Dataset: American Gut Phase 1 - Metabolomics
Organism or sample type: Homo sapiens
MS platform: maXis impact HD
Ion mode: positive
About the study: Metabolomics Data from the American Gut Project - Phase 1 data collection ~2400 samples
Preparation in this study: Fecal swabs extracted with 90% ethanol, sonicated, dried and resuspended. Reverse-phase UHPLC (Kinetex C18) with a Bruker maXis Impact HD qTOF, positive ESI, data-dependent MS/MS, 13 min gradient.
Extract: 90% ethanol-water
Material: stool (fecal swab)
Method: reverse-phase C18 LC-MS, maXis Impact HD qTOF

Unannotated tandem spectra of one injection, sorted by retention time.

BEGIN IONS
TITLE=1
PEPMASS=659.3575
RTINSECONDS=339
659.362 100
657.346 13
656.338 9
567.373 8
541.325 10
498.313 9
359.193 8
357.208 9
285.217 9
227.178 9
157.100 14
146.109 8
124.080 8
95.085 8
END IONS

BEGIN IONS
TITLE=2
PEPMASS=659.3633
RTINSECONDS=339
659.360 100
657.341 10
656.326 19
599.302 12
481.118 10
478.227 8
419.250 9
345.240 11
287.199 8
193.050 10
145.101 10
142.093 8
122.061 9
121.098 12
END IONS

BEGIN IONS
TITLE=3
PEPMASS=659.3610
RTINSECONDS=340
659.359 100
657.490 10
657.360 10
656.321 9
561.396 18
525.311 15
333.211 11
279.225 10
171.115 14
145.094 9
125.088 10
113.058 11
85.067 10
81.070 8
END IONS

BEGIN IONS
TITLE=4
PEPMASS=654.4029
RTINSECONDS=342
629.808 10
621.403 8
497.313 18
458.318 18
457.315 100
346.210 9
345.210 31
327.203 24
285.162 10
171.030 8
155.144 14
141.125 25
127.146 15
89.055 8
END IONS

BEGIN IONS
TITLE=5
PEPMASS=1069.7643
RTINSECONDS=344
536.386 23
535.385 54
518.375 22
517.374 78
278.204 18
277.200 100
260.192 16
259.189 87
242.183 12
241.179 76
223.169 85
205.157 17
181.157 57
163.147 53
END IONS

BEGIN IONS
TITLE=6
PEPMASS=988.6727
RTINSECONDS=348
986.434 11
985.433 30
501.302 6
456.288 6
455.295 28
454.293 100
436.261 6
371.163 12
314.293 5
313.272 42
303.104 5
269.335 5
190.080 5
155.092 5
END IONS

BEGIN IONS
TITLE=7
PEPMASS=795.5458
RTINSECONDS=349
795.548 100
793.408 2
792.608 3
791.643 5
791.587 2
735.354 4
676.321 4
496.746 2
465.749 2
454.281 3
449.288 2
305.168 4
203.150 2
147.075 2
END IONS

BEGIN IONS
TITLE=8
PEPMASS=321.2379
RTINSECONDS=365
321.237 100
319.300 16
319.214 6
285.183 4
281.242 10
263.240 8
251.117 5
211.162 6
193.160 5
151.056 4
139.145 5
124.080 5
98.108 5
97.097 4
END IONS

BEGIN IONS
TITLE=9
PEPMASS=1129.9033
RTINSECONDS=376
755.610 4
754.606 14
753.604 24
735.589 6
360.297 21
359.294 100
342.285 4
341.282 10
323.271 7
249.184 4
195.136 4
163.147 3
149.132 4
135.116 4
END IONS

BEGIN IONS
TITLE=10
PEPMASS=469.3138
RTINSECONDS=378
469.314 100
467.306 4
467.260 52
408.247 2
407.233 6
347.217 10
281.170 10
211.128 4
166.089 3
135.115 4
123.115 4
111.005 3
107.082 4
89.052 2
END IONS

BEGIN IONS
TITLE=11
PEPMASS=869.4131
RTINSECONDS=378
869.416 100
867.441 25
866.536 13
810.393 10
809.397 31
750.368 8
749.376 14
689.356 11
629.327 17
569.308 8
509.283 10
491.294 8
469.313 7
367.263 10
END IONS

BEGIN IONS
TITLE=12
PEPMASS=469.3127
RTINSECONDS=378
469.313 100
467.306 3
467.260 48
408.243 2
407.240 9
348.220 2
347.221 6
287.201 3
281.171 11
231.207 2
211.129 3
206.199 2
149.129 2
111.003 3
END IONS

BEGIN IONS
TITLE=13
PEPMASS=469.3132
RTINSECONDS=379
469.312 100
467.260 55
408.244 4
407.240 14
347.219 11
281.172 14
211.130 6
205.192 5
163.144 2
155.026 4
149.128 5
133.086 2
109.098 3
95.085 4
END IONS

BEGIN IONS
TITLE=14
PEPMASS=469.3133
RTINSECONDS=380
469.314 100
467.260 81
409.242 3
408.244 3
407.242 19
347.218 13
291.232 4
287.203 5
281.172 15
211.128 4
205.196 5
135.115 6
89.058 3
85.101 3
END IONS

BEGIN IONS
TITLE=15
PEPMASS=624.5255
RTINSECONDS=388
622.030 33
324.259 19
323.255 100
END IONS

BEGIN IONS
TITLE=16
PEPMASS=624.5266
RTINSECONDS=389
622.029 37
324.258 19
323.255 100
END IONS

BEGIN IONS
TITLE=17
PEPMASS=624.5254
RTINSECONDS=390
622.030 42
540.008 3
324.258 19
323.255 100
END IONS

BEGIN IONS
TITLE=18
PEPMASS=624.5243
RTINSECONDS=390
622.029 44
324.258 18
323.255 100
END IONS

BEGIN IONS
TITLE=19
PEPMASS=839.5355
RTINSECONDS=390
839.536 100
837.467 2
836.586 3
836.493 1
835.584 9
783.536 1
782.539 6
781.528 9
541.374 2
213.124 1
133.085 1
103.041 1
90.061 1
89.057 2
END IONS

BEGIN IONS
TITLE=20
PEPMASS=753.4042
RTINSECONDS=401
753.407 100
751.507 4
751.426 24
750.420 6
749.395 6
694.387 9
693.378 24
633.367 10
573.344 13
514.324 3
513.317 9
511.338 3
453.296 7
451.316 5
END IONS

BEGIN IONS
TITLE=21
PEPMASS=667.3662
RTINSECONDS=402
667.368 100
665.391 32
664.458 7
664.379 4
608.352 7
607.341 29
605.361 6
548.329 6
547.327 14
545.340 5
487.306 13
485.318 5
427.282 8
367.278 8
END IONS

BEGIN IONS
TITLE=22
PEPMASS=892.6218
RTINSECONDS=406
892.621 100
890.514 7
839.567 12
837.428 9
836.459 7
835.446 8
829.454 7
815.451 6
777.410 9
657.368 6
133.085 6
131.070 8
103.039 11
85.100 7
END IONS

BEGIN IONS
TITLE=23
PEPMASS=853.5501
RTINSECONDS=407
853.550 100
851.442 48
850.593 5
849.590 8
796.552 3
795.546 19
792.422 4
791.415 8
731.395 5
672.378 4
671.378 7
551.332 6
497.278 3
491.314 4
END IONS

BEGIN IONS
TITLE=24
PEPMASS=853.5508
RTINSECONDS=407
853.551 100
851.441 36
850.595 5
849.598 8
796.554 5
795.544 8
792.427 2
791.420 4
731.400 3
671.378 3
611.355 4
551.334 3
497.361 2
89.056 2
END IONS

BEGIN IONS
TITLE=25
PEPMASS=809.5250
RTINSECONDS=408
809.526 100
807.583 2
806.568 5
806.486 1
805.566 9
805.471 1
752.516 3
751.520 9
749.417 1
669.388 1
413.251 1
369.276 1
337.277 1
132.069 1
END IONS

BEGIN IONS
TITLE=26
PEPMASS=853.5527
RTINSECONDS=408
853.549 100
851.438 32
850.593 6
849.602 7
796.542 4
795.547 9
792.423 5
791.416 3
731.400 4
671.374 4
611.354 3
551.333 4
491.311 4
133.083 2
END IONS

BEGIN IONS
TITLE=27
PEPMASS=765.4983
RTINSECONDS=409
765.499 100
762.541 3
761.542 2
709.504 2
708.500 3
707.493 11
707.428 2
706.380 2
705.392 6
645.354 2
586.335 2
585.341 2
525.316 4
465.293 3
END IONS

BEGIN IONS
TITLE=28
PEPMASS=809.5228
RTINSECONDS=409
809.526 100
807.583 1
806.578 2
805.568 4
752.518 5
751.517 10
751.440 1
749.418 1
691.387 1
689.401 2
570.359 1
265.176 1
133.082 2
103.038 2
END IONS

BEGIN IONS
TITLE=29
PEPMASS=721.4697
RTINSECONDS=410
721.472 100
718.508 2
665.464 2
665.384 3
665.345 3
664.464 4
663.465 11
308.292 3
283.237 2
184.071 2
171.117 2
133.094 3
129.067 2
103.037 2
END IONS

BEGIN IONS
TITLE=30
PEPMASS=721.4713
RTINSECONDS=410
721.473 100
719.484 1
718.520 3
718.424 1
665.375 2
664.471 4
663.464 8
663.382 1
545.310 1
343.261 1
308.290 2
283.242 2
213.166 1
133.087 1
END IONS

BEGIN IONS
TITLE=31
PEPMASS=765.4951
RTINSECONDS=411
765.498 100
762.455 2
761.550 2
708.504 4
707.492 9
707.387 2
706.385 3
705.379 6
645.360 4
585.343 4
525.324 6
465.296 2
133.088 2
103.039 2
END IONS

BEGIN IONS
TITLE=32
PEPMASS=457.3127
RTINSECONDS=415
457.313 100
249.182 4
241.178 5
223.164 7
217.192 5
205.156 5
191.181 9
181.160 5
164.156 4
163.148 14
161.130 4
149.134 5
135.109 4
119.081 4
END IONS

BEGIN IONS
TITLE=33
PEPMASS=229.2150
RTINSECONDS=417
229.217 100
169.090 10
149.086 10
135.115 10
131.105 19
127.029 7
125.069 8
110.101 7
97.065 9
95.085 8
93.069 10
89.059 7
85.102 16
75.043 10
END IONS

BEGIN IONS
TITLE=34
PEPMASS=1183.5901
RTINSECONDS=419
1183.591 100
1181.617 37
1180.572 5
1179.585 5
1124.583 8
1123.575 24
1121.591 9
1063.542 12
1003.523 4
943.500 5
823.455 5
763.452 4
622.038 5
185.130 4
END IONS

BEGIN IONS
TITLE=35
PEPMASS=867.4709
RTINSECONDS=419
867.473 100
865.499 52
864.489 22
863.487 22
807.452 23
805.463 9
747.425 14
688.407 9
627.385 8
625.405 8
567.369 16
507.347 11
133.084 10
119.087 9
END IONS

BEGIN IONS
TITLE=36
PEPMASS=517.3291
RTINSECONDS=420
515.355 39
514.855 7
399.293 8
389.247 8
277.087 7
221.040 11
220.046 15
219.043 100
215.182 6
177.034 11
163.152 6
151.153 7
132.048 7
130.051 18
END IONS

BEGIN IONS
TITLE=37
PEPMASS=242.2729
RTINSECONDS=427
187.166 11
113.133 11
85.099 100
END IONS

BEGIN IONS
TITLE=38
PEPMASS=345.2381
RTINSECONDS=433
345.239 100
336.242 7
309.269 5
288.115 10
268.295 5
266.261 6
265.166 12
247.191 9
240.226 8
185.152 6
156.079 5
145.052 4
111.117 5
99.118 6
END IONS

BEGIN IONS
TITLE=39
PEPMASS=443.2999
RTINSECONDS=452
443.305 22
441.320 45
425.289 8
285.167 31
261.258 14
225.151 7
205.194 5
177.164 5
165.091 15
142.130 6
141.126 100
141.097 5
127.039 12
113.132 54
END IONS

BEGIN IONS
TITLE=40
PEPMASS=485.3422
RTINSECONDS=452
485.343 100
482.410 7
466.292 4
427.347 5
423.312 4
291.228 5
219.111 4
213.141 4
203.127 8
202.136 3
202.118 4
111.112 7
83.086 4
82.034 5
END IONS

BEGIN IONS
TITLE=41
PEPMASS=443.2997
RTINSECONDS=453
443.297 32
441.321 91
426.300 8
425.292 9
285.171 36
227.215 8
225.147 8
204.058 8
165.091 16
141.125 100
127.037 16
123.115 13
114.138 12
113.133 54
END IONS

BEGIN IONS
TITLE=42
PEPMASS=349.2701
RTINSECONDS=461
349.271 100
319.225 5
312.290 6
267.250 6
244.087 5
239.038 5
225.055 8
204.180 5
181.988 4
169.012 5
161.005 5
109.977 5
109.098 5
85.104 6
END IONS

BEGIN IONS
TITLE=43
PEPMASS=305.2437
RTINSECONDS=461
305.248 100
303.738 2
302.732 2
265.190 2
263.167 2
248.234 2
247.233 3
220.092 2
209.161 2
207.140 2
195.117 2
126.089 3
END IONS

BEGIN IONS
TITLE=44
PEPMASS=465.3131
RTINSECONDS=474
465.319 100
463.305 8
405.297 7
385.804 8
323.273 6
311.304 6
216.970 6
215.178 8
191.002 6
187.031 6
163.147 10
130.909 6
126.020 8
99.079 5
END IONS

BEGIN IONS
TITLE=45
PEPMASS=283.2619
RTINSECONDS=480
283.265 100
265.257 11
247.234 10
185.867 6
183.210 6
171.131 7
157.127 9
139.114 5
121.099 7
109.099 8
95.084 10
95.073 6
93.058 5
83.083 19
END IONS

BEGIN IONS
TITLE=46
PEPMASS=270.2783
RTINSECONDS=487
270.280 100
252.266 4
236.875 3
208.022 4
144.134 6
128.124 7
126.126 5
122.002 5
114.136 6
83.083 5
END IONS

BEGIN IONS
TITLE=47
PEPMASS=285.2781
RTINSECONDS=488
285.281 100
283.279 6
233.215 8
209.192 6
191.183 9
167.139 6
135.098 6
133.083 6
113.999 11
109.092 6
103.079 17
101.059 12
95.084 6
85.099 7
END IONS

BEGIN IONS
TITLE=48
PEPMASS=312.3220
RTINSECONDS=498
312.325 100
293.287 10
271.282 11
270.286 15
266.259 19
265.253 14
214.216 9
155.068 9
138.888 6
123.079 8
113.133 7
97.100 6
95.084 6
83.084 6
END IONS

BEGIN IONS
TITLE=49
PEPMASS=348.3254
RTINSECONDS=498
348.329 100
346.761 5
331.303 6
328.302 5
320.326 6
280.147 9
230.122 8
211.914 7
210.924 5
194.122 11
151.146 9
146.019 10
135.115 8
97.063 7
END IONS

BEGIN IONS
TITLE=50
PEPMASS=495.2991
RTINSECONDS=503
495.305 100
493.353 69
493.233 14
492.449 9
480.459 9
478.432 10
368.941 12
269.190 11
267.173 10
157.116 10
149.126 9
99.087 9
98.982 42
87.046 10
END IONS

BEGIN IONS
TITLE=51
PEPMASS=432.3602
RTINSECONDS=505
432.355 47
414.334 8
394.365 8
197.009 13
191.105 100
189.094 19
180.980 12
176.083 15
164.082 32
163.070 8
152.081 15
151.074 20
98.983 81
80.973 12
END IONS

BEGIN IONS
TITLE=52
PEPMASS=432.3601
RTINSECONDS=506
432.356 100
430.364 10
414.342 18
229.012 9
213.003 12
192.117 29
191.107 97
189.090 17
177.090 10
173.096 18
164.083 32
152.081 29
151.076 36
98.982 73
END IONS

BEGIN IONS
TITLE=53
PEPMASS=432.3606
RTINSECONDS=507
432.360 50
430.370 14
355.283 9
228.997 17
213.006 14
197.011 14
191.106 100
189.091 25
180.989 12
164.082 39
152.085 13
116.991 13
109.098 10
98.982 92
END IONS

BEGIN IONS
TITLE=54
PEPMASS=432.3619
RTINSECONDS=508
432.356 31
430.327 7
375.277 9
359.207 8
267.169 13
194.997 12
191.106 70
188.120 7
180.979 8
178.995 12
176.079 7
173.094 7
164.083 30
98.984 100
END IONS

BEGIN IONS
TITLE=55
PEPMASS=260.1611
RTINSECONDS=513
260.162 100
189.072 9
188.072 12
175.062 30
175.015 5
160.066 6
147.113 7
146.059 9
123.078 6
105.067 6
END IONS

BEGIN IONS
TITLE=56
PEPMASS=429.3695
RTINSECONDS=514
429.374 100
427.300 34
369.315 15
342.196 10
304.238 12
267.090 11
256.174 11
255.201 12
189.088 11
183.112 10
177.094 12
165.093 25
135.116 14
123.115 20
END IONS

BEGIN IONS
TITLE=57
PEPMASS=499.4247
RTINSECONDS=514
499.427 82
483.384 4
340.356 4
212.173 4
179.181 4
177.100 29
167.176 4
161.080 10
160.075 100
144.051 3
142.062 3
132.080 5
111.118 6
87.044 3
END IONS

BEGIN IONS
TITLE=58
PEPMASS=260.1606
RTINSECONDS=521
260.164 100
258.271 4
258.145 8
188.065 5
176.076 7
175.063 20
147.066 6
END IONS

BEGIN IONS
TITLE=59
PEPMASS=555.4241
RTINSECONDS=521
555.426 100
517.544 5
460.861 5
270.245 9
261.175 6
229.216 5
215.161 5
191.116 5
175.130 7
159.116 9
151.147 5
99.082 6
97.100 12
81.071 12
END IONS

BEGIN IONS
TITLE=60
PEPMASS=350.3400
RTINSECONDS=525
350.343 100
333.330 5
315.234 3
279.082 4
265.253 3
199.113 4
151.093 3
135.121 5
107.085 5
END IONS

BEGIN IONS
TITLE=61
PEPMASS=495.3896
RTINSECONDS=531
493.233 4
457.342 6
435.367 13
267.169 16
247.061 4
173.001 3
103.077 5
99.117 3
98.983 100
87.044 5
80.972 6
END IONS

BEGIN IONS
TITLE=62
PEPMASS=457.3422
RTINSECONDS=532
457.343 100
455.475 9
455.303 19
441.331 8
413.350 9
200.199 8
189.082 11
188.138 8
171.014 12
163.144 8
150.057 10
123.113 11
122.906 8
121.101 15
END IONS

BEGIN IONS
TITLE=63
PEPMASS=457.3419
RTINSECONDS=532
457.346 100
455.401 6
455.367 9
455.327 23
454.499 5
398.328 6
395.387 12
395.328 6
285.241 10
229.042 5
186.068 10
165.094 5
130.047 6
95.082 8
END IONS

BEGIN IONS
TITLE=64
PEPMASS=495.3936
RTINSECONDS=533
457.339 9
453.331 4
436.356 3
435.366 13
377.355 3
329.329 4
324.160 3
268.172 4
267.174 12
155.016 4
151.144 3
98.983 100
END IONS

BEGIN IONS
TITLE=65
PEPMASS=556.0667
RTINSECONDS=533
554.564 21
554.481 11
554.439 15
370.338 13
291.235 17
291.209 16
274.131 13
262.191 11
233.173 33
186.119 35
175.125 15
124.086 100
99.082 18
87.044 32
END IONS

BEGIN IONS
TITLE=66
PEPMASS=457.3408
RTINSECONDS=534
457.343 100
455.489 6
419.091 6
311.288 6
295.180 6
247.830 8
225.115 6
205.080 5
182.106 9
156.163 8
133.079 7
115.972 7
114.053 5
107.083 6
END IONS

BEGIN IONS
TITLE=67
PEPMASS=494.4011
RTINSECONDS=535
457.342 3
436.359 3
435.357 19
381.323 4
295.797 5
268.177 5
267.174 19
158.961 4
157.122 3
127.142 4
116.990 6
103.074 3
98.983 100
89.060 3
END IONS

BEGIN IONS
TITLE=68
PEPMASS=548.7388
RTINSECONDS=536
489.389 16
419.142 9
252.957 9
233.169 31
175.132 100
157.128 11
157.111 9
146.107 26
117.090 51
117.073 11
113.133 12
111.049 10
99.076 9
87.042 9
END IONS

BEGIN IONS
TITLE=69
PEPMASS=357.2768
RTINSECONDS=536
357.279 100
355.269 25
355.247 19
355.191 7
310.993 7
187.149 8
182.129 10
159.120 12
147.110 7
145.099 10
133.101 25
119.086 8
116.056 8
95.081 7
END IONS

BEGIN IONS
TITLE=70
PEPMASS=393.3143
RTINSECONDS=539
393.316 100
391.194 7
334.309 7
308.313 8
269.183 14
268.178 47
253.161 8
191.084 8
184.116 10
174.099 7
171.119 13
151.140 9
124.121 7
121.105 9
END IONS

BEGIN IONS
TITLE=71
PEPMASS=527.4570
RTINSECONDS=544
527.461 51
358.807 10
316.246 8
312.254 9
271.224 7
235.167 9
211.105 11
205.192 11
191.145 7
161.079 32
160.073 100
131.048 12
117.059 9
81.031 7
END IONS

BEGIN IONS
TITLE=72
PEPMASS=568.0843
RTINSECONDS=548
566.568 41
565.566 79
327.338 15
312.316 4
311.313 31
310.310 99
309.326 15
300.311 5
299.305 20
283.283 23
282.279 100
281.291 14
175.131 7
117.090 7
END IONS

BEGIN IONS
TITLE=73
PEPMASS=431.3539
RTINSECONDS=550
431.353 51
429.381 17
429.281 6
429.218 5
207.097 7
191.114 6
181.086 7
177.093 5
167.068 11
165.091 18
157.105 6
151.073 5
116.995 6
98.983 100
END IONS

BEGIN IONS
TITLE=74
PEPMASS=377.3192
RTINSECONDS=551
377.321 100
325.057 10
292.099 10
252.186 13
251.175 14
217.200 9
211.148 9
201.056 12
199.079 9
191.142 8
186.115 8
157.099 13
125.129 20
81.070 20
END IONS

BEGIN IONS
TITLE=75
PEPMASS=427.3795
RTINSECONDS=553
425.343 24
311.297 100
265.247 25
247.242 22
227.209 24
219.134 25
205.118 26
203.105 17
167.070 35
165.088 42
121.100 32
111.116 26
96.086 21
81.071 22
END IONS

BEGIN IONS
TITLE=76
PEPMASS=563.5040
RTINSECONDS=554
561.411 7
561.324 33
560.397 7
327.326 7
311.312 18
310.310 90
309.329 18
299.300 10
283.282 25
282.278 100
281.292 17
265.259 7
263.241 10
121.099 7
END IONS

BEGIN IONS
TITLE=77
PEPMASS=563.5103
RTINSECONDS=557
561.373 9
561.323 35
560.379 6
544.508 6
327.333 7
311.311 18
310.308 100
309.325 10
299.308 7
283.283 14
282.279 69
281.300 7
263.235 11
83.085 6
END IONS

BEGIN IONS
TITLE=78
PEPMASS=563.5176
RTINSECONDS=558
561.377 14
561.327 72
560.384 11
327.333 14
311.311 24
310.310 91
310.256 10
309.317 15
299.298 17
283.289 13
282.279 100
281.294 26
281.243 11
263.235 11
END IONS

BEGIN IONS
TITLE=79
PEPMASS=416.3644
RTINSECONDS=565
416.365 100
219.133 5
191.107 21
177.089 7
163.074 4
152.079 10
151.074 83
150.064 6
135.084 4
122.072 5
119.082 5
END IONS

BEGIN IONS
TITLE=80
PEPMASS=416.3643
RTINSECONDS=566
416.363 100
205.121 3
192.112 3
191.106 22
177.089 5
173.094 3
164.080 2
153.078 3
152.080 12
151.074 71
150.066 9
123.081 3
122.069 3
107.048 3
END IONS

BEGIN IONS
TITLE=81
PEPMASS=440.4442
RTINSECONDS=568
440.450 100
438.507 15
424.266 8
384.992 8
311.293 12
258.277 20
240.288 7
230.246 8
204.977 7
202.214 16
177.160 9
174.186 40
98.986 12
87.044 15
END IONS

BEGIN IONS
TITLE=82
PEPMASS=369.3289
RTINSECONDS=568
369.327 100
367.376 7
354.295 5
339.177 6
271.236 7
213.136 9
200.133 13
199.129 12
187.121 65
186.116 7
149.047 7
137.132 7
114.093 7
102.089 5
END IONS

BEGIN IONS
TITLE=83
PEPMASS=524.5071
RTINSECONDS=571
522.590 15
509.432 7
507.501 15
506.488 36
488.463 7
468.422 7
327.184 7
290.826 7
282.273 18
268.263 6
265.271 15
264.268 100
252.269 10
208.888 6
END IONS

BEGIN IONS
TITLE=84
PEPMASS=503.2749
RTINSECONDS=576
503.280 100
501.486 8
501.341 11
500.366 7
491.377 6
485.436 6
476.278 6
460.818 9
458.285 13
457.281 8
381.272 6
284.809 7
247.225 6
229.114 6
END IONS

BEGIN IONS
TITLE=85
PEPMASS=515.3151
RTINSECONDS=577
513.506 93
513.340 67
512.506 79
496.404 60
480.427 79
474.981 86
467.357 81
447.067 57
305.145 52
304.204 57
256.257 60
219.118 74
176.956 100
111.041 81
END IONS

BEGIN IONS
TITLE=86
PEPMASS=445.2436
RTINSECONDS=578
445.239 100
443.331 26
443.291 18
417.366 7
401.217 7
399.236 18
278.221 7
239.074 7
238.116 8
233.151 6
167.098 6
159.114 8
118.082 7
83.087 8
END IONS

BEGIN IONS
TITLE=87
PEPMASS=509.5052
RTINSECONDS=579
509.509 100
507.527 12
507.440 12
299.309 13
283.282 29
283.169 13
282.279 66
281.297 19
271.279 27
255.245 13
254.246 49
253.265 15
173.130 14
145.097 10
END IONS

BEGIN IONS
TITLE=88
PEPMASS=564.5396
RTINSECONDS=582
564.537 81
562.320 25
561.319 100
547.532 18
546.525 60
516.328 17
515.312 33
310.308 53
299.304 12
284.295 69
282.279 63
281.293 16
264.273 35
97.103 14
END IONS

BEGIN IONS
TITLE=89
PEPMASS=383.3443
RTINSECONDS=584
383.341 100
381.325 13
381.299 5
368.316 5
338.344 7
321.189 4
200.088 3
199.118 3
197.101 4
187.122 29
186.114 5
183.093 3
171.091 7
142.126 5
END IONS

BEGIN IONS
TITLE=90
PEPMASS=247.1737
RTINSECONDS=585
247.171 18
217.102 5
165.116 9
163.128 5
148.086 11
124.085 100
END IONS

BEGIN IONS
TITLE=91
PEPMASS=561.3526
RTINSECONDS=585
559.524 10
559.381 100
515.322 10
393.199 7
375.404 7
300.290 9
297.187 8
282.272 13
263.266 7
125.133 7
125.068 8
124.085 21
95.082 11
83.084 17
END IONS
